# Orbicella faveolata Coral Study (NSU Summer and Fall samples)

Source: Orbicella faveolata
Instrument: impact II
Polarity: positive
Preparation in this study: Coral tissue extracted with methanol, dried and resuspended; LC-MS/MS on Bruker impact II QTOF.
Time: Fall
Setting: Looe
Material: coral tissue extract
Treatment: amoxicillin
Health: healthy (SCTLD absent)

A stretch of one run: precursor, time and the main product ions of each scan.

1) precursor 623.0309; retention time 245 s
Ion m/z	Abundance
125.9910	14
186.9620	10
227.9267	7
245.9355	6
248.9794	7
267.9401	9
269.9369	18
287.9482	12
289.9433	22
290.9272	17
331.9538	34
333.9498	11
351.9598	27
353.9537	11
373.9642	11
393.9702	60
413.9763	37
455.9871	36
477.9896	62
540.0069	100
558.0170	34

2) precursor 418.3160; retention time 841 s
Ion m/z	Abundance
110.0347	4
136.0613	22
152.0563	100
153.0591	6
418.3177	20

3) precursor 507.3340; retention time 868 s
Ion m/z	Abundance
86.0959	10
104.1064	100
124.9995	11
184.0727	37

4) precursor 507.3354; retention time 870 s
Ion m/z	Abundance
86.0959	10
104.1066	100
124.9995	10
184.0729	37

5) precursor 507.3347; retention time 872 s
Ion m/z	Abundance
86.0963	11
104.1067	100
124.9995	11
184.0731	38

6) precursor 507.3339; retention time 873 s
Ion m/z	Abundance
86.0959	11
104.1065	100
124.9995	11
184.0730	36

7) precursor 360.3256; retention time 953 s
Ion m/z	Abundance
103.0532	5
105.0695	100
360.3250	62

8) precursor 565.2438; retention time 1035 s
Ion m/z	Abundance
420.2298	5
452.2202	7
503.2445	18
521.2570	11
565.2436	100

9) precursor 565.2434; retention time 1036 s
Ion m/z	Abundance
420.2309	7
452.2204	5
503.2442	18
521.2529	13
565.2434	100

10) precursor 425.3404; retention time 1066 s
Ion m/z	Abundance
83.0858	5
144.0803	100
173.0955	30
191.1062	24
425.3408	31

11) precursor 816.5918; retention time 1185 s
Ion m/z	Abundance
104.1065	30
132.1016	9
184.0729	100
814.6288	4
816.5936	38

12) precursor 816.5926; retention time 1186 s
Ion m/z	Abundance
104.1062	40
132.1012	13
184.0726	100
798.5846	4
816.5947	46

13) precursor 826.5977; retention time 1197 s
Ion m/z	Abundance
104.1064	15
184.0728	100
824.5784	7
826.6009	23

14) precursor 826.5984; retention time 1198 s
Ion m/z	Abundance
104.1065	18
184.0728	100
824.5764	8
826.6010	26

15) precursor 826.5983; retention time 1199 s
Ion m/z	Abundance
104.1064	20
132.1018	7
184.0729	100
824.5782	8
826.6014	32

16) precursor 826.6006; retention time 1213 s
Ion m/z	Abundance
104.1065	35
132.1010	15
184.0726	100
824.5742	8
826.6003	55

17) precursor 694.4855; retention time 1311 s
Ion m/z	Abundance
85.0278	5
104.1062	100
694.4863	84

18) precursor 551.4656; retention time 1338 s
Ion m/z	Abundance
137.0594	83
161.0964	5
231.1747	10
277.1799	100

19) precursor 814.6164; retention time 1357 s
Ion m/z	Abundance
104.1065	15
184.0731	19
192.1232	2
814.6173	100

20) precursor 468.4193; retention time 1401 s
Ion m/z	Abundance
69.0695	2
83.0850	15
97.1010	16
121.1010	3
468.4192	100

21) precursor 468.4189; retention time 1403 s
Ion m/z	Abundance
83.0850	15
97.1005	19
107.0841	3
123.1165	2
468.4196	100

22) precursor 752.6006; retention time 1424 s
Ion m/z	Abundance
86.0962	5
104.1067	100
132.1017	32
184.0732	32
752.6011	83

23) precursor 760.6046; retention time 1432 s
Ion m/z	Abundance
86.0968	4
184.0734	100
236.1505	10
522.3812	13
758.5667	13
760.6068	39

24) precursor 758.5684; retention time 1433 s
Ion m/z	Abundance
86.0963	4
184.0731	100
758.5662	15

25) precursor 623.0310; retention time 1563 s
Ion m/z	Abundance
125.9912	22
274.9327	18
289.9451	29
311.9477	18
331.9550	33
351.9629	34
393.9712	66
455.9879	40
540.0079	100
